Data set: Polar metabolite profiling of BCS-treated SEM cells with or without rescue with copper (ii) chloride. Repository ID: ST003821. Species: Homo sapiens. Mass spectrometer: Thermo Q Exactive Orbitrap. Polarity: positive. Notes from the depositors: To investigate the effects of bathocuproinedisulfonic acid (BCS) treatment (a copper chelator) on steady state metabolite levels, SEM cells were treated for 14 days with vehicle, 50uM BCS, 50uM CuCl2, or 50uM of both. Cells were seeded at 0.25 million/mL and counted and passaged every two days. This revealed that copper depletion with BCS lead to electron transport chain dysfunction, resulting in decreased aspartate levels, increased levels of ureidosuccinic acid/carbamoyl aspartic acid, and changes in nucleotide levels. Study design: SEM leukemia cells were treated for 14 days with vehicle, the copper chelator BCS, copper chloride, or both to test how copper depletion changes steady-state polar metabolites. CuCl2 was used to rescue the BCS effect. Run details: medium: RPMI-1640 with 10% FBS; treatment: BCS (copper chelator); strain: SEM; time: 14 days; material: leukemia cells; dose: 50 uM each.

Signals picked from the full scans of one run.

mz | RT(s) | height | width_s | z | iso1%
276.118 | 430 | 1.1e5 | 9 | - | -
422.128 | 430 | 9.7e4 | 10 | - | -
200.165 | 430 | 9.6e4 | 67 | - | -
365.205 | 430 | 9.0e4 | 7 | - | -
314.146 | 430 | 8.7e4 | 59 | - | -
75.055 | 430 | 8.7e4 | 56 | - | -
381.170 | 430 | 6.5e4 | 12 | - | -
329.153 | 430 | 6.3e4 | 18 | - | -
136.112 | 432 | 3.5e5 | 296 | - | -
324.091 | 432 | 3.1e5 | 13 | - | -
612.995 | 432 | 2.4e5 | 15 | - | -
147.092 | 432 | 1.9e5 | 132 | - | -
396.197 | 432 | 1.1e5 | 56 | - | -
103.955 | 432 | 9.5e4 | 9 | - | -
185.117 | 432 | 9.4e4 | 34 | - | -
274.274 | 432 | 8.3e4 | 24 | - | -
136.105 | 432 | 7.9e4 | 21 | - | -
401.986 | 432 | 7.4e4 | 18 | - | -
196.126 | 432 | 7.2e4 | 21 | - | -
295.210 | 432 | 7.1e4 | 54 | - | -
200.128 | 432 | 6.9e4 | 34 | - | -
146.980 | 433 | 6.2e5 | 136 | - | -
156.102 | 433 | 4.4e5 | 15 | - | -
173.092 | 433 | 2.1e5 | 25 | - | -
164.074 | 433 | 1.1e5 | 7 | - | -
147.047 | 433 | 9.6e4 | 6 | - | -
175.123 | 433 | 7.9e4 | 55 | - | -
617.950 | 433 | 7.6e4 | 9 | - | -
329.047 | 434 | 3.4e5 | 13 | - | -
83.060 | 434 | 3.1e5 | 106 | - | -
124.089 | 434 | 3.0e5 | 13 | - | -
289.055 | 434 | 1.7e5 | 12 | - | -
213.123 | 434 | 1.6e5 | 118 | - | -
778.510 | 434 | 1.5e5 | 18 | - | -
304.247 | 434 | 1.5e5 | 86 | - | -
244.094 | 434 | 1.2e5 | 10 | - | -
522.251 | 434 | 7.9e4 | 21 | - | -
462.145 | 434 | 7.7e4 | 6 | - | -
173.117 | 434 | 7.6e4 | 42 | - | -
179.107 | 434 | 6.8e4 | 15 | - | -
327.157 | 436 | 4.5e5 | 16 | 1 | 16
121.088 | 436 | 3.0e5 | 13 | - | -
157.097 | 436 | 2.3e5 | 18 | - | -
100.076 | 436 | 1.5e5 | 74 | - | -
501.389 | 436 | 1.5e5 | 19 | - | -
270.115 | 436 | 1.4e5 | 36 | - | -
445.176 | 436 | 1.1e5 | 42 | - | -
74.072 | 436 | 1.1e5 | 12 | - | -
181.122 | 436 | 9.2e4 | 54 | - | -
219.019 | 436 | 9.1e4 | 12 | - | -
330.008 | 436 | 8.7e4 | 62 | - | -
235.169 | 436 | 8.4e4 | 51 | - | -
143.107 | 436 | 7.8e4 | 58 | - | -
123.117 | 436 | 7.7e4 | 61 | - | -
169.134 | 436 | 6.7e4 | 36 | - | -
96.044 | 436 | 6.1e4 | 12 | - | -
263.076 | 437 | 2.8e5 | 22 | - | -
115.466 | 437 | 2.0e5 | 15 | - | -
116.680 | 437 | 1.9e5 | 16 | - | -
152.016 | 437 | 1.5e5 | 74 | - | -
328.109 | 437 | 1.2e5 | 58 | - | -
252.997 | 437 | 1.1e5 | 68 | - | -
151.112 | 437 | 1.0e5 | 67 | - | -
352.320 | 437 | 9.9e4 | 56 | - | -
145.986 | 437 | 8.9e4 | 43 | - | -
359.253 | 437 | 8.8e4 | 16 | - | -
282.115 | 437 | 8.0e4 | 42 | - | -
534.379 | 437 | 7.2e4 | 13 | - | -
81.045 | 437 | 7.1e4 | 15 | - | -
610.179 | 437 | 7.0e4 | 18 | - | -
142.097 | 437 | 6.6e4 | 15 | - | -
187.180 | 439 | 2.3e5 | 77 | - | -
231.134 | 439 | 1.7e5 | 15 | - | -
116.085 | 439 | 1.6e5 | 13 | - | -
122.079 | 439 | 1.6e5 | 13 | - | -
452.321 | 439 | 1.2e5 | 140 | - | -
779.513 | 439 | 1.2e5 | 16 | - | -
333.171 | 439 | 1.2e5 | 15 | - | -
79.021 | 439 | 1.1e5 | 67 | - | -
378.138 | 439 | 1.0e5 | 12 | - | -
230.077 | 439 | 1.0e5 | 21 | - | -
127.112 | 439 | 9.8e4 | 22 | - | -
179.128 | 439 | 9.3e4 | 24 | - | -
253.180 | 439 | 8.8e4 | 21 | - | -
537.166 | 439 | 7.4e4 | 46 | - | -
226.159 | 439 | 6.9e4 | 16 | - | -
102.091 | 439 | 6.6e4 | 56 | - | -
216.196 | 439 | 6.0e4 | 21 | - | -
506.347 | 440 | 1.6e5 | 15 | - | -
434.333 | 440 | 1.3e5 | 89 | - | -
150.998 | 440 | 1.2e5 | 16 | - | -
215.139 | 440 | 1.1e5 | 27 | - | -
169.122 | 440 | 9.6e4 | 62 | - | -
236.149 | 440 | 9.0e4 | 21 | - | -
116.088 | 440 | 8.9e4 | 10 | - | -
257.149 | 440 | 8.5e4 | 21 | - | -
336.325 | 440 | 8.3e4 | 13 | - | -
113.060 | 440 | 7.7e4 | 10 | - | -
197.154 | 440 | 7.6e4 | 48 | - | -
372.318 | 440 | 7.1e4 | 21 | - | -
